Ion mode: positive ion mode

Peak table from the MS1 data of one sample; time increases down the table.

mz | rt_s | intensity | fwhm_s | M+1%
572.469 | 852 | 7.1e1 | 15 | -
736.483 | 852 | 6.5e1 | 15 | -
807.950 | 852 | 5.8e1 | 5 | 120
462.325 | 852 | 5.3e1 | 4 | -
753.481 | 852 | 5.1e1 | 4 | -
512.238 | 852 | 4.4e1 | 4 | -
952.558 | 852 | 4.0e1 | 9 | -
816.443 | 853 | 1.2e2 | 6 | -
418.702 | 853 | 1.0e2 | 17 | -
691.438 | 853 | 8.1e1 | 11 | 50
880.547 | 853 | 7.9e1 | 6 | -
470.281 | 853 | 7.6e1 | 23 | -
299.200 | 853 | 5.8e1 | 11 | -
662.425 | 853 | 4.7e1 | 5 | -
788.492 | 853 | 3.9e1 | 16 | -
673.428 | 853 | 1.6e2 | 10 | -
911.482 | 853 | 1.0e2 | 18 | -
613.397 | 853 | 9.3e1 | 9 | -
841.552 | 853 | 9.2e1 | 6 | -
574.399 | 853 | 7.5e1 | 12 | -
786.479 | 853 | 5.4e1 | 6 | -
569.407 | 853 | 5.0e1 | 5 | -
347.237 | 853 | 4.2e1 | 7 | -
317.208 | 854 | 1.4e2 | 10 | -
814.517 | 854 | 1.3e2 | 11 | -
798.519 | 854 | 9.7e1 | 8 | -
823.453 | 854 | 8.1e1 | 6 | -
857.519 | 854 | 7.9e1 | 11 | -
625.443 | 854 | 7.5e1 | 10 | -
384.257 | 854 | 6.5e1 | 11 | -
873.407 | 854 | 5.8e1 | 7 | -
875.440 | 854 | 5.6e1 | 4 | -
712.459 | 854 | 4.9e1 | 6 | -
844.421 | 854 | 4.4e1 | 10 | -
824.931 | 854 | 4.1e1 | 5 | -
623.400 | 854 | 1.2e2 | 4 | -
827.524 | 854 | 1.1e2 | 12 | 47
836.425 | 854 | 1.0e2 | 4 | -
820.468 | 854 | 8.3e1 | 4 | -
883.415 | 854 | 6.9e1 | 4 | -
895.553 | 854 | 6.8e1 | 6 | 69
879.558 | 854 | 6.4e1 | 4 | -
753.496 | 854 | 5.7e1 | 10 | -
874.430 | 854 | 5.6e1 | 6 | -
853.413 | 854 | 5.5e1 | 5 | -
653.281 | 854 | 4.9e1 | 4 | -
829.473 | 855 | 1.1e2 | 4 | -
791.424 | 855 | 6.1e1 | 6 | -
773.466 | 855 | 5.2e1 | 4 | -
784.476 | 855 | 4.4e1 | 5 | -
411.245 | 855 | 4.2e1 | 3 | -
665.406 | 855 | 8.5e1 | 14 | -
661.407 | 855 | 7.6e1 | 11 | -
820.478 | 855 | 7.3e1 | 9 | -
705.433 | 855 | 4.0e1 | 5 | -
475.335 | 856 | 1.1e2 | 10 | 38
851.430 | 856 | 9.6e1 | 10 | -
643.447 | 856 | 9.3e1 | 14 | 43
647.399 | 856 | 8.0e1 | 6 | -
662.419 | 856 | 5.8e1 | 9 | -
738.495 | 856 | 5.5e1 | 5 | -
685.289 | 856 | 4.2e1 | 3 | -
521.245 | 856 | 3.9e1 | 2 | -
337.269 | 856 | 5.7e1 | 14 | -
689.411 | 856 | 4.6e1 | 4 | 62
317.211 | 857 | 1.0e2 | 3 | -
687.479 | 857 | 9.4e1 | 8 | -
381.245 | 857 | 8.0e1 | 7 | -
712.443 | 857 | 6.5e1 | 3 | -
621.264 | 857 | 5.9e1 | 3 | -
781.542 | 857 | 5.5e1 | 8 | -
535.365 | 857 | 4.2e1 | 4 | -
795.488 | 857 | 3.9e1 | 4 | -
517.354 | 857 | 1.3e2 | 12 | 35
762.482 | 857 | 7.8e1 | 4 | -
707.457 | 857 | 7.8e1 | 25 | 57
609.443 | 857 | 7.5e1 | 2 | -
505.349 | 857 | 6.4e1 | 13 | -
530.392 | 857 | 6.2e1 | 6 | -
860.467 | 857 | 4.3e1 | 8 | -
512.238 | 857 | 4.1e1 | 6 | -
898.591 | 858 | 9.8e1 | 10 | 61
463.227 | 858 | 7.5e1 | 12 | 57
968.611 | 858 | 7.1e1 | 8 | -
629.429 | 858 | 5.4e1 | 6 | -
335.254 | 858 | 4.5e1 | 9 | -
451.195 | 858 | 4.0e1 | 4 | -
369.149 | 858 | 3.9e1 | 7 | -
641.441 | 858 | 1.4e2 | 13 | 46
462.225 | 858 | 1.4e2 | 11 | 51
912.599 | 858 | 1.4e2 | 5 | -
656.453 | 858 | 1.1e2 | 8 | -
674.448 | 858 | 9.9e1 | 7 | -
317.206 | 858 | 9.4e1 | 4 | -
613.415 | 858 | 8.3e1 | 4 | -
837.418 | 858 | 6.5e1 | 2 | -
140.993 | 858 | 4.9e1 | 8 | -
519.363 | 858 | 4.7e1 | 9 | -
521.237 | 858 | 4.6e1 | 6 | 52
951.563 | 858 | 4.0e1 | 8 | -
912.606 | 859 | 1.5e2 | 13 | -
905.501 | 859 | 1.5e2 | 10 | 50
771.488 | 859 | 8.1e1 | 3 | -
795.504 | 859 | 6.1e1 | 4 | -
823.463 | 859 | 4.9e1 | 4 | -
111.519 | 859 | 3.9e1 | 26 | -
648.417 | 859 | 3.8e1 | 5 | -
760.483 | 860 | 8.2e1 | 13 | -
669.287 | 860 | 5.8e1 | 7 | -
745.461 | 860 | 5.3e1 | 3 | -
719.274 | 860 | 4.3e1 | 3 | -
461.311 | 860 | 4.3e1 | 5 | -
829.472 | 860 | 1.2e2 | 14 | 56
814.507 | 860 | 8.8e1 | 6 | -
856.532 | 860 | 5.5e1 | 5 | -
622.275 | 860 | 4.1e1 | 12 | -
657.290 | 861 | 1.3e2 | 15 | 41
760.467 | 861 | 7.1e1 | 8 | -
609.452 | 861 | 6.1e1 | 3 | -
790.482 | 861 | 4.1e1 | 3 | -
725.453 | 861 | 3.9e1 | 4 | -
791.425 | 861 | 8.7e1 | 4 | -
841.556 | 861 | 6.2e1 | 4 | -
892.526 | 861 | 5.0e1 | 8 | -
740.504 | 861 | 4.7e1 | 19 | -
773.442 | 861 | 4.5e1 | 6 | -
913.610 | 862 | 9.1e1 | 10 | -
830.480 | 862 | 7.8e1 | 7 | -
791.410 | 862 | 7.6e1 | 4 | -
712.456 | 862 | 7.0e1 | 19 | 57
845.466 | 862 | 5.6e1 | 3 | 65
811.521 | 862 | 5.3e1 | 8 | -
849.500 | 862 | 4.8e1 | 5 | -
688.285 | 862 | 4.0e1 | 6 | -
752.490 | 863 | 1.0e2 | 14 | -
687.471 | 863 | 7.1e1 | 5 | -
640.285 | 863 | 7.0e1 | 15 | -
638.269 | 863 | 5.6e1 | 8 | -
804.480 | 863 | 5.6e1 | 6 | -
792.430 | 863 | 5.0e1 | 3 | 64
705.445 | 863 | 4.6e1 | 6 | -
632.400 | 863 | 4.6e1 | 7 | -
535.388 | 863 | 4.5e1 | 6 | -
894.529 | 863 | 4.0e1 | 5 | -
816.465 | 863 | 7.3e1 | 6 | -
899.566 | 863 | 7.2e1 | 3 | -
674.457 | 863 | 7.1e1 | 7 | -
703.290 | 863 | 6.0e1 | 11 | -
689.283 | 863 | 5.8e1 | 10 | -
977.539 | 863 | 4.1e1 | 8 | -
679.414 | 863 | 3.8e1 | 9 | -
726.470 | 864 | 1.2e2 | 16 | -
671.299 | 864 | 1.2e2 | 5 | -
595.471 | 864 | 7.2e1 | 12 | -
907.511 | 864 | 6.9e1 | 11 | -
533.375 | 864 | 5.6e1 | 13 | -
657.282 | 864 | 1.2e2 | 9 | -
967.611 | 864 | 1.0e2 | 8 | -
583.435 | 864 | 5.6e1 | 3 | -
367.144 | 865 | 6.8e1 | 6 | -
708.465 | 865 | 4.1e1 | 12 | -
837.419 | 865 | 6.5e1 | 7 | -
753.484 | 865 | 5.9e1 | 6 | -
856.541 | 865 | 4.8e1 | 5 | -
609.434 | 865 | 4.6e1 | 6 | -
861.501 | 866 | 8.5e1 | 17 | -
775.441 | 866 | 8.1e1 | 19 | -
727.469 | 866 | 6.4e1 | 15 | -
830.466 | 866 | 6.0e1 | 4 | -
628.448 | 866 | 5.7e1 | 5 | -
738.496 | 866 | 5.1e1 | 9 | -
641.282 | 866 | 4.0e1 | 11 | -
601.430 | 866 | 9.7e1 | 7 | -
717.421 | 866 | 9.0e1 | 14 | -
639.428 | 866 | 4.3e1 | 5 | -
101.509 | 866 | 3.9e1 | 5 | -
671.292 | 867 | 1.4e2 | 14 | -
805.486 | 867 | 4.2e1 | 4 | -
963.525 | 867 | 4.0e1 | 5 | -
877.516 | 867 | 6.9e1 | 3 | -
770.460 | 867 | 5.4e1 | 7 | -
419.697 | 867 | 4.6e1 | 3 | 67
669.282 | 868 | 5.3e1 | 3 | -
732.557 | 868 | 4.2e1 | 8 | -
718.449 | 868 | 9.6e1 | 12 | -
687.290 | 868 | 8.1e1 | 26 | -
643.456 | 868 | 6.3e1 | 8 | -
804.486 | 868 | 5.7e1 | 5 | -
673.290 | 868 | 5.6e1 | 19 | -
825.538 | 869 | 7.9e1 | 8 | -
735.401 | 869 | 6.2e1 | 8 | -
670.286 | 869 | 5.9e1 | 18 | -
809.506 | 869 | 5.5e1 | 5 | -
628.464 | 869 | 4.7e1 | 4 | -
781.541 | 869 | 4.0e1 | 6 | -
182.958 | 869 | 7.0e1 | 5 | -
149.023 | 869 | 6.7e1 | 37 | -
512.237 | 869 | 5.9e1 | 21 | -
672.286 | 869 | 5.8e1 | 4 | -
470.281 | 869 | 3.8e1 | 8 | -
639.277 | 870 | 1.4e2 | 3 | -
807.449 | 870 | 7.3e1 | 5 | -
845.480 | 870 | 6.4e1 | 11 | -
762.486 | 870 | 6.2e1 | 6 | -
703.297 | 870 | 6.1e1 | 8 | -
840.531 | 870 | 5.7e1 | 4 | -
879.556 | 870 | 5.3e1 | 4 | -
753.498 | 870 | 4.8e1 | 6 | -
307.227 | 870 | 4.3e1 | 4 | -
822.533 | 871 | 1.1e2 | 6 | -
638.436 | 871 | 9.6e1 | 16 | -
679.405 | 871 | 5.1e1 | 9 | -
811.539 | 871 | 5.0e1 | 6 | -
826.526 | 871 | 1.2e2 | 16 | 57
808.507 | 871 | 1.1e2 | 5 | -
638.273 | 871 | 1.0e2 | 14 | -
835.418 | 871 | 9.3e1 | 5 | -
877.529 | 871 | 7.5e1 | 10 | 60
367.139 | 871 | 6.0e1 | 6 | -
513.232 | 871 | 5.4e1 | 12 | -
643.448 | 871 | 5.2e1 | 4 | -
245.876 | 871 | 3.8e1 | 8 | -
759.469 | 872 | 1.5e2 | 8 | 63
417.193 | 872 | 1.1e2 | 11 | 50
638.263 | 872 | 1.0e2 | 5 | -
773.413 | 872 | 9.1e1 | 12 | 63
583.423 | 872 | 8.2e1 | 16 | -
791.403 | 872 | 6.8e1 | 4 | -
758.463 | 872 | 5.8e1 | 4 | -
735.407 | 872 | 5.4e1 | 8 | -
622.269 | 872 | 5.0e1 | 8 | -
862.494 | 872 | 4.7e1 | 7 | -
770.476 | 872 | 4.4e1 | 10 | -
856.540 | 872 | 4.2e1 | 9 | -
365.234 | 872 | 4.1e1 | 11 | -
795.506 | 872 | 1.6e2 | 11 | -
417.195 | 872 | 1.0e2 | 7 | 52
819.473 | 872 | 9.6e1 | 8 | -
786.481 | 872 | 7.2e1 | 9 | -
807.437 | 872 | 7.0e1 | 5 | 51
602.428 | 872 | 4.1e1 | 5 | -
595.466 | 873 | 8.8e1 | 12 | 41
837.438 | 873 | 5.3e1 | 3 | -
826.535 | 873 | 1.2e2 | 8 | -
461.324 | 873 | 7.6e1 | 12 | -
785.475 | 873 | 7.1e1 | 4 | -
881.418 | 873 | 4.8e1 | 5 | -
730.440 | 873 | 4.2e1 | 5 | -
625.447 | 874 | 1.3e2 | 14 | -
584.425 | 874 | 4.8e1 | 11 | -
991.565 | 874 | 3.8e1 | 7 | -
813.516 | 874 | 1.4e2 | 23 | 41
256.259 | 874 | 9.7e1 | 7 | -
177.054 | 874 | 6.3e1 | 40 | -
665.411 | 874 | 5.0e1 | 14 | -
663.392 | 874 | 4.7e1 | 3 | -
636.255 | 874 | 4.4e1 | 12 | -
623.382 | 874 | 4.4e1 | 4 | -
784.476 | 875 | 1.1e2 | 12 | -
829.503 | 875 | 1.1e2 | 13 | 59
381.246 | 875 | 5.8e1 | 7 | -
487.335 | 875 | 5.6e1 | 7 | -
640.277 | 875 | 5.5e1 | 4 | -
831.484 | 875 | 4.8e1 | 6 | 59
715.396 | 875 | 4.3e1 | 4 | -
847.467 | 875 | 3.8e1 | 3 | -
840.528 | 876 | 7.4e1 | 4 | -
661.397 | 876 | 7.0e1 | 11 | -
672.425 | 876 | 6.0e1 | 6 | -
689.397 | 876 | 4.3e1 | 7 | -
790.351 | 876 | 7.7e1 | 9 | -
762.477 | 876 | 6.5e1 | 10 | -
742.471 | 876 | 4.7e1 | 7 | -
732.547 | 876 | 4.4e1 | 4 | -
681.412 | 876 | 4.0e1 | 11 | -
649.413 | 877 | 6.6e1 | 3 | -
820.480 | 877 | 5.4e1 | 15 | -
656.427 | 877 | 5.0e1 | 7 | -
605.372 | 877 | 4.7e1 | 4 | -
787.495 | 877 | 7.3e1 | 13 | -
707.465 | 877 | 7.2e1 | 19 | -
846.475 | 877 | 3.9e1 | 8 | -
625.439 | 878 | 1.2e2 | 5 | -
256.262 | 878 | 8.4e1 | 6 | -
786.468 | 878 | 5.7e1 | 3 | -
643.273 | 878 | 4.8e1 | 12 | -
811.516 | 878 | 4.1e1 | 10 | -
601.426 | 878 | 1.4e2 | 10 | 30
673.453 | 878 | 1.1e2 | 11 | -
789.491 | 878 | 5.7e1 | 7 | -
827.529 | 878 | 4.7e1 | 7 | -
828.526 | 878 | 4.1e1 | 11 | -
875.510 | 879 | 1.3e2 | 4 | 61
501.352 | 879 | 1.1e2 | 12 | 48
762.459 | 879 | 7.6e1 | 5 | -
640.285 | 879 | 7.0e1 | 5 | -
584.419 | 879 | 6.4e1 | 7 | -
517.356 | 879 | 6.1e1 | 4 | -
657.457 | 879 | 5.8e1 | 7 | -
635.405 | 879 | 4.5e1 | 8 | -
841.542 | 879 | 4.3e1 | 7 | -
649.405 | 879 | 6.8e1 | 13 | -
631.401 | 879 | 6.7e1 | 15 | -
572.472 | 879 | 6.7e1 | 36 | -
293.231 | 879 | 5.6e1 | 3 | -
632.397 | 879 | 5.2e1 | 11 | -
609.433 | 879 | 4.7e1 | 4 | -
735.384 | 879 | 4.5e1 | 5 | -
585.429 | 879 | 3.9e1 | 4 | -
813.523 | 880 | 1.3e2 | 7 | -
761.466 | 880 | 1.2e2 | 4 | -
859.506 | 880 | 5.5e1 | 6 | -
727.455 | 880 | 4.2e1 | 3 | -
497.309 | 880 | 1.1e2 | 11 | 33
643.452 | 880 | 1.0e2 | 16 | -
626.272 | 880 | 6.4e1 | 12 | -
626.449 | 880 | 5.9e1 | 19 | -
505.347 | 880 | 5.7e1 | 5 | -
335.256 | 880 | 5.2e1 | 12 | -
870.560 | 880 | 4.9e1 | 11 | 64
264.195 | 881 | 1.6e2 | 9 | -
264.540 | 881 | 1.2e2 | 10 | -
487.341 | 881 | 9.4e1 | 13 | 34
819.474 | 881 | 9.2e1 | 10 | -
655.430 | 881 | 5.3e1 | 6 | -
751.384 | 881 | 4.8e1 | 4 | -
752.492 | 881 | 1.4e2 | 11 | 54
766.504 | 881 | 1.2e2 | 9 | -
821.512 | 881 | 7.1e1 | 9 | -
264.866 | 881 | 7.1e1 | 4 | -
704.442 | 881 | 6.7e1 | 7 | -
870.545 | 881 | 5.4e1 | 4 | 58
512.229 | 881 | 5.0e1 | 8 | -
785.486 | 881 | 4.4e1 | 4 | -
389.679 | 881 | 4.1e1 | 7 | -
625.447 | 882 | 1.0e2 | 8 | -
674.466 | 882 | 5.7e1 | 8 | -
708.476 | 882 | 4.5e1 | 4 | -
310.237 | 882 | 1.5e2 | 12 | -
278.248 | 882 | 1.5e2 | 12 | -
627.279 | 882 | 9.2e1 | 11 | 48
264.865 | 882 | 8.4e1 | 9 | -
717.387 | 882 | 7.4e1 | 3 | -
740.488 | 882 | 6.5e1 | 4 | -
804.473 | 882 | 5.4e1 | 5 | -
985.591 | 882 | 4.6e1 | 9 | -
825.373 | 882 | 4.0e1 | 3 | -
891.492 | 882 | 3.8e1 | 3 | -
598.425 | 883 | 1.1e2 | 5 | -
389.182 | 883 | 9.8e1 | 10 | -
328.249 | 883 | 6.5e1 | 11 | -
674.454 | 883 | 4.6e1 | 5 | -
721.450 | 883 | 1.5e2 | 11 | 59
822.528 | 883 | 1.2e2 | 11 | 51
703.436 | 883 | 8.7e1 | 9 | -
809.513 | 883 | 7.3e1 | 7 | -
390.180 | 883 | 5.0e1 | 12 | 57
238.179 | 883 | 4.7e1 | 8 | -
984.589 | 884 | 6.1e1 | 21 | -
816.427 | 884 | 1.1e2 | 8 | -
787.462 | 884 | 6.2e1 | 4 | -
877.524 | 884 | 5.6e1 | 6 | -
475.318 | 884 | 5.3e1 | 11 | -
654.435 | 884 | 4.6e1 | 5 | -
709.471 | 884 | 4.4e1 | 11 | -
435.280 | 884 | 3.9e1 | 12 | -
833.432 | 885 | 9.5e1 | 6 | 68
808.515 | 885 | 9.2e1 | 8 | -
703.292 | 885 | 6.4e1 | 15 | -
965.539 | 885 | 4.7e1 | 6 | -
960.579 | 885 | 4.5e1 | 10 | -
831.483 | 885 | 3.9e1 | 3 | -
989.543 | 885 | 1.4e2 | 26 | 51
598.416 | 885 | 1.1e2 | 8 | -
789.487 | 885 | 6.7e1 | 4 | 48
263.555 | 885 | 5.6e1 | 7 | -
642.297 | 885 | 3.9e1 | 5 | -
819.478 | 886 | 8.3e1 | 7 | -
814.518 | 886 | 7.3e1 | 11 | -
561.400 | 886 | 5.4e1 | 7 | -
503.344 | 886 | 4.6e1 | 4 | -
689.292 | 886 | 4.3e1 | 11 | -
687.300 | 886 | 9.5e1 | 8 | -
265.066 | 886 | 5.3e1 | 4 | -
311.237 | 886 | 4.8e1 | 5 | -
732.557 | 886 | 4.8e1 | 12 | -
223.188 | 886 | 4.6e1 | 5 | -
515.336 | 886 | 4.3e1 | 7 | -
804.504 | 886 | 3.9e1 | 4 | -
571.469 | 887 | 1.6e2 | 85 | -
816.444 | 887 | 9.0e1 | 5 | -
974.553 | 887 | 8.5e1 | 5 | -
705.431 | 887 | 3.8e1 | 6 | -
609.452 | 887 | 1.5e2 | 8 | -
654.296 | 887 | 6.2e1 | 6 | -
284.287 | 887 | 4.8e1 | 11 | -
891.543 | 888 | 5.5e1 | 6 | -
891.529 | 888 | 5.0e1 | 6 | -
688.291 | 888 | 4.3e1 | 9 | -
270.278 | 889 | 1.0e2 | 11 | -
